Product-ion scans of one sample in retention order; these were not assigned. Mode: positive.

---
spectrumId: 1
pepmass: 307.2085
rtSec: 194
mz_array: [202.1089, 123.1213, 145.0487, 159.0608, 102.0918, 99.0426, 116.1076, 122.0928, 137.0783, 128.1050]
intensity_array: [1.00, 0.49, 0.47, 0.46, 0.38, 0.35, 0.31, 0.24, 0.23, 0.21]

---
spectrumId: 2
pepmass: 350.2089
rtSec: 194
mz_array: [202.1084, 145.0490, 143.0959, 216.1183, 239.0941, 123.1189, 245.1554, 203.1106, 93.9828, 222.1121]
intensity_array: [1.00, 0.55, 0.48, 0.44, 0.33, 0.31, 0.31, 0.29, 0.28, 0.27]

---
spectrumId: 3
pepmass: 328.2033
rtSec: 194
mz_array: [202.1082, 143.0990, 123.1176, 159.0667, 203.1085, 245.1491, 145.0503, 102.0936, 188.8673, 69.9708]
intensity_array: [1.00, 0.48, 0.34, 0.32, 0.31, 0.31, 0.27, 0.23, 0.20, 0.19]

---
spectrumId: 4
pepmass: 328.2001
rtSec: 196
mz_array: [202.1076, 123.1178, 145.0500, 159.0632, 216.1272, 91.0785, 228.1198, 165.8999, 143.0942, 226.1165]
intensity_array: [1.00, 0.35, 0.31, 0.26, 0.22, 0.22, 0.20, 0.19, 0.17, 0.17]

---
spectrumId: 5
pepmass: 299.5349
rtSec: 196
mz_array: [116.1072, 145.0491, 202.1090, 123.1174, 142.1198, 203.1141, 217.1317, 126.0587, 184.1812, 50.0250]
intensity_array: [1.00, 0.52, 0.48, 0.29, 0.21, 0.20, 0.20, 0.19, 0.18, 0.18]

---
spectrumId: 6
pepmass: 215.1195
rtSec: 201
mz_array: [200.0911, 171.0921, 172.0963, 174.0906, 199.0875, 146.0929, 173.1002, 184.0650, 167.0761, 159.0688]
intensity_array: [1.00, 0.82, 0.72, 0.53, 0.53, 0.46, 0.46, 0.39, 0.32, 0.32]

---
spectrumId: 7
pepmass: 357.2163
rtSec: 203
mz_array: [202.1074, 143.0933, 99.0453, 123.1146, 145.0501, 216.1236, 159.0653, 102.0902, 115.0402, 146.0524]
intensity_array: [1.00, 0.82, 0.56, 0.53, 0.51, 0.45, 0.44, 0.33, 0.32, 0.21]

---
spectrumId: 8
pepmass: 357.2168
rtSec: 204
mz_array: [216.1242, 202.1062, 159.0641, 143.0952, 144.0824, 123.1158, 184.1245, 145.0491, 160.0840, 100.1112]
intensity_array: [1.00, 0.84, 0.82, 0.72, 0.58, 0.53, 0.38, 0.36, 0.23, 0.21]

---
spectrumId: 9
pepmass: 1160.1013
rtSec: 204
mz_array: [239.0875, 957.7029, 320.8937, 87.0907, 222.1477, 768.1694, 240.0866, 795.6443, 856.9293, 968.0227]
intensity_array: [1.00, 0.16, 0.16, 0.12, 0.12, 0.12, 0.12, 0.12, 0.12, 0.11]

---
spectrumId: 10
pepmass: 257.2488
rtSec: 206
mz_array: [125.0112, 155.0872, 129.0716, 157.0645, 183.0808, 167.0838, 116.1135, 118.9617, 155.0599, 182.0992]
intensity_array: [1.00, 0.56, 0.55, 0.49, 0.44, 0.43, 0.41, 0.38, 0.38, 0.31]

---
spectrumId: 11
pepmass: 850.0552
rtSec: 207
mz_array: [807.9852, 808.9823, 563.9540, 317.9449, 790.5103, 248.9149, 412.8675, 675.9698, 544.9725, 503.9453]
intensity_array: [1.00, 0.36, 0.31, 0.22, 0.22, 0.20, 0.18, 0.18, 0.18, 0.17]

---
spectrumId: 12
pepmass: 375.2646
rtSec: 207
mz_array: [158.1177, 263.8838, 116.1059, 261.8848, 98.0994, 125.0961, 159.1182, 144.0697, 127.0754, 116.0729]
intensity_array: [1.00, 0.43, 0.43, 0.41, 0.17, 0.15, 0.15, 0.13, 0.12, 0.11]

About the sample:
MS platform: maXis
Run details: dose: 10 µM; extract: methanol; run type: standard
Title: NIH Pharmacologically Active Library
Accession: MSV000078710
